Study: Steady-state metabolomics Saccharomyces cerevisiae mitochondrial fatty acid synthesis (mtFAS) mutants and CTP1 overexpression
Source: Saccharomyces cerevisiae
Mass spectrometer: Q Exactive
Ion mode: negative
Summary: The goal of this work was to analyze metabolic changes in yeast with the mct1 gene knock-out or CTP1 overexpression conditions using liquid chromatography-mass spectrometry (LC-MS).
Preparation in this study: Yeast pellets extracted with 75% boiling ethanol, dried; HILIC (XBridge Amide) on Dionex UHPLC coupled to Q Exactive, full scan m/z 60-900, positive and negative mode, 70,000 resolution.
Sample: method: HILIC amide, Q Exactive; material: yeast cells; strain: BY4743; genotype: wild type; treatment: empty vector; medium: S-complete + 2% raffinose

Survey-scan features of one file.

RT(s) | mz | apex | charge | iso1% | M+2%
440 | 130.083 | 3.6e6 | - | - | -
441 | 89.025 | 1.2e7 | - | - | -
441 | 106.041 | 4.8e6 | - | - | -
441 | 101.025 | 4.2e6 | - | - | -
442 | 215.033 | 1.0e7 | - | - | -
442 | 219.077 | 9.3e6 | 1 | 13 | -
442 | 134.895 | 8.2e6 | - | - | -
442 | 143.035 | 3.4e6 | 1 | 6 | -
443 | 227.961 | 1.2e7 | - | - | -
443 | 278.981 | 7.3e6 | - | - | -
443 | 242.960 | 3.3e6 | - | - | -
443 | 209.950 | 2.8e6 | - | - | -
443 | 113.036 | 1.7e7 | - | - | -
444 | 89.025 | 1.4e7 | - | - | -
444 | 106.041 | 9.5e6 | - | - | -
444 | 130.041 | 4.6e6 | 1 | 6 | -
444 | 120.057 | 3.1e6 | - | - | -
444 | 132.057 | 2.9e6 | - | - | -
445 | 89.025 | 1.9e7 | - | - | -
446 | 94.981 | 3.0e6 | - | - | -
446 | 131.091 | 1.0e7 | - | - | -
446 | 113.036 | 1.0e7 | - | - | -
447 | 366.109 | 1.6e7 | - | - | -
447 | 278.981 | 7.6e6 | - | - | -
447 | 227.961 | 7.2e6 | - | - | -
447 | 94.981 | 6.1e6 | - | - | -
447 | 204.981 | 3.3e6 | - | - | -
447 | 227.140 | 2.9e6 | 1 | 14 | -
448 | 128.031 | 4.0e6 | - | - | -
449 | 101.025 | 9.5e6 | - | - | -
449 | 149.047 | 3.5e6 | - | - | -
449 | 111.020 | 2.8e6 | - | - | -
449 | 130.041 | 3.1e6 | - | - | -
449 | 71.014 | 1.8e7 | - | - | -
449 | 187.072 | 5.0e6 | - | - | -
449 | 150.040 | 3.8e6 | 1 | 8 | -
449 | 329.111 | 2.8e6 | - | - | -
450 | 94.981 | 1.5e7 | - | - | -
450 | 106.041 | 3.9e6 | - | - | -
450 | 149.047 | 3.7e6 | - | - | -
